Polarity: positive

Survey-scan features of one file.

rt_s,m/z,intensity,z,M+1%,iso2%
924,413.283,1.3e1,-,-,-
924,113.960,1.2e1,-,-,-
924,285.921,1.1e1,-,-,-
924,625.662,1.0e1,-,-,-
925,518.471,1.7e1,-,-,-
925,136.021,1.4e1,-,-,-
925,572.506,1.0e1,-,-,-
925,578.567,3.8e1,-,-,-
925,580.591,3.0e1,-,-,-
925,508.489,2.5e1,-,-,-
925,635.621,1.8e1,-,-,-
925,795.564,1.7e1,-,-,-
925,674.669,1.7e1,-,-,-
925,102.125,1.5e1,-,-,-
925,567.577,1.5e1,-,-,-
926,182.196,1.7e1,-,-,-
926,467.280,8.1e0,-,-,-
926,534.507,3.0e1,-,-,-
926,577.548,1.7e1,-,-,-
926,654.590,1.4e1,-,-,-
926,157.089,9.1e0,-,-,-
926,504.439,9.1e0,-,-,-
926,247.884,9.1e0,-,-,-
927,590.568,3.4e1,-,-,-
927,526.523,3.0e1,-,-,-
927,658.617,2.3e1,-,-,-
927,114.015,1.9e1,-,-,-
927,117.961,1.7e1,-,-,-
927,178.996,1.1e1,-,-,-
927,453.784,3.0e1,-,-,-
928,146.982,3.3e1,-,-,-
928,568.579,2.8e1,-,-,-
928,496.490,2.0e1,-,-,-
928,563.536,1.8e1,-,-,-
928,492.444,1.4e1,-,-,-
928,183.969,1.2e1,-,-,-
929,538.529,4.0e1,-,-,-
929,138.976,2.9e1,-,-,-
929,600.551,2.2e1,-,-,-
929,273.169,1.3e1,-,-,-
929,188.976,1.1e1,-,-,-
929,147.943,9.1e0,-,-,-
930,550.528,4.1e1,-,-,-
930,606.600,3.5e1,-,-,-
930,142.995,3.4e1,-,-,-
930,662.663,2.4e1,-,-,-
930,549.528,2.3e1,-,-,-
930,302.899,1.8e1,-,-,-
930,158.970,1.8e1,-,-,-
930,586.547,1.8e1,-,-,-
930,506.480,1.6e1,-,-,-
930,614.549,1.4e1,-,-,-
930,247.875,8.1e0,-,-,-
931,548.523,3.2e1,-,-,-
931,581.591,2.0e1,-,-,-
931,124.966,1.1e1,-,-,-
931,687.627,1.1e1,-,-,-
931,710.650,1.0e1,-,-,-
932,522.505,3.2e1,1,38,-
932,622.625,3.1e1,-,-,-
932,165.990,3.1e1,-,-,-
932,596.616,2.7e1,-,-,-
932,636.646,2.6e1,-,-,-
932,453.788,2.5e1,-,-,-
932,525.529,2.0e1,-,-,-
932,650.677,1.9e1,-,-,-
932,619.607,1.9e1,-,-,-
932,928.242,1.4e1,-,-,-
932,101.963,1.4e1,-,-,-
932,660.644,2.7e1,-,-,-
932,508.488,2.5e1,-,-,-
932,112.088,1.1e1,-,-,-
932,149.029,9.1e0,-,-,-
933,566.560,3.5e1,1,40,-
933,630.606,2.5e1,-,-,-
933,621.612,2.0e1,-,-,-
933,704.682,1.4e1,-,-,-
933,568.568,2.6e1,-,-,-
933,594.590,2.6e1,-,-,-
933,494.470,1.6e1,-,-,-
933,482.473,1.5e1,-,-,-
934,651.674,1.4e1,-,-,-
934,642.595,1.2e1,-,-,-
934,637.310,1.2e1,-,-,-
934,170.099,1.1e1,-,-,-
934,109.518,7.1e0,-,-,-
934,693.667,7.1e0,-,-,-
934,510.500,2.8e1,-,-,-
934,534.508,2.5e1,-,-,-
934,142.990,2.5e1,-,-,-
934,646.605,2.3e1,-,-,-
934,595.601,1.9e1,-,-,-
934,514.517,1.6e1,-,-,-
935,582.587,3.2e1,-,-,-
935,664.663,2.5e1,-,-,-
935,113.970,1.3e1,-,-,-
935,156.994,1.0e1,-,-,-
935,778.547,6.1e0,-,-,-
935,114.016,2.0e1,-,-,-
935,102.128,1.9e1,-,-,-
935,639.648,9.1e0,-,-,-
935,680.580,7.1e0,-,-,-
936,604.582,3.5e1,-,-,-
936,617.425,3.1e1,-,-,-
936,610.612,2.5e1,-,-,-
936,937.598,3.7e1,-,-,-
936,165.995,2.8e1,-,-,-
936,622.640,2.4e1,-,-,-
936,494.822,1.7e1,-,-,-
937,548.515,2.8e1,-,-,-
937,286.911,2.1e1,-,-,-
937,136.024,1.3e1,-,-,-
937,331.211,7.0e0,-,-,-
937,124.084,5.1e0,-,-,-
937,607.596,2.9e1,-,-,-
937,138.980,2.4e1,-,-,-
937,624.641,2.4e1,-,-,-
938,634.628,3.1e1,-,-,-
938,520.486,2.8e1,-,-,-
938,115.965,2.6e1,-,-,-
938,596.602,2.6e1,-,-,-
938,631.597,1.5e1,-,-,-
938,603.570,2.2e1,-,-,-
938,482.463,2.0e1,-,-,-
938,244.885,1.3e1,-,-,-
938,718.741,1.0e1,-,-,-
939,636.647,3.9e1,-,-,-
939,644.608,2.2e1,-,-,-
939,113.515,1.0e1,-,-,-
939,186.983,4.2e1,-,-,-
939,648.661,2.6e1,-,-,-
939,574.531,2.5e1,-,-,-
939,598.484,1.3e1,-,-,-
940,622.624,3.2e1,-,-,-
940,245.881,2.9e1,-,-,-
940,560.517,2.6e1,-,-,-
940,429.397,1.3e1,-,-,-
940,664.662,2.6e1,-,-,-
940,609.609,1.9e1,-,-,-
941,284.913,3.0e1,-,-,-
941,165.990,2.5e1,-,-,-
941,635.614,2.1e1,-,-,-
941,518.469,1.3e1,-,-,-
941,530.466,1.3e1,-,-,-
941,596.623,2.7e1,-,-,-
941,652.674,1.9e1,-,-,-
941,625.629,1.7e1,-,-,-
942,620.611,4.1e1,-,-,-
942,638.663,2.6e1,-,-,-
942,674.658,2.5e1,-,-,-
942,117.957,1.2e1,-,-,-
942,582.586,3.3e1,-,-,-
942,273.169,1.6e1,-,-,-
943,536.518,3.8e1,1,47,-
943,650.641,3.0e1,-,-,-
943,563.529,2.0e1,-,-,-
943,555.566,2.0e1,-,-,-
943,157.085,1.9e1,-,-,-
943,662.652,2.9e1,-,-,-
943,927.260,2.2e1,-,-,-
943,759.490,2.1e1,-,-,-
943,555.582,1.6e1,-,-,-
943,772.504,1.4e1,-,-,-
943,217.107,1.1e1,-,-,-
943,149.021,9.1e0,-,-,-
943,637.551,8.1e0,-,-,-
944,606.596,3.9e1,-,-,-
944,841.510,3.7e1,-,-,-
944,146.980,3.6e1,-,-,-
944,614.576,2.0e1,-,-,-
944,623.644,1.8e1,-,-,-
944,523.510,1.8e1,-,-,-
944,100.961,1.2e1,-,-,-
944,841.532,3.8e1,1,71,-
944,600.554,2.7e1,-,-,-
944,560.505,2.1e1,-,-,-
945,620.605,4.0e1,-,-,-
945,624.641,3.0e1,-,-,-
945,659.632,1.5e1,-,-,-
945,645.599,1.3e1,-,-,-
945,604.580,3.7e1,-,-,-
945,668.620,1.1e1,-,-,-
945,468.454,1.1e1,-,-,-
946,568.589,3.9e1,-,-,-
946,534.501,3.0e1,-,-,-
946,646.625,2.9e1,-,-,-
946,146.986,2.8e1,-,-,-
946,939.601,2.7e1,-,-,-
946,554.564,3.6e1,-,-,-
946,632.619,3.0e1,-,-,-
946,694.692,1.6e1,-,-,-
946,136.021,1.6e1,-,-,-
946,700.662,1.1e1,-,-,-
947,538.524,3.8e1,-,-,-
947,245.881,3.2e1,-,-,-
947,182.194,1.8e1,-,-,-
947,545.481,1.4e1,-,-,-
948,650.654,3.4e1,-,-,-
948,103.958,2.7e1,-,-,-
948,628.587,2.2e1,-,-,-
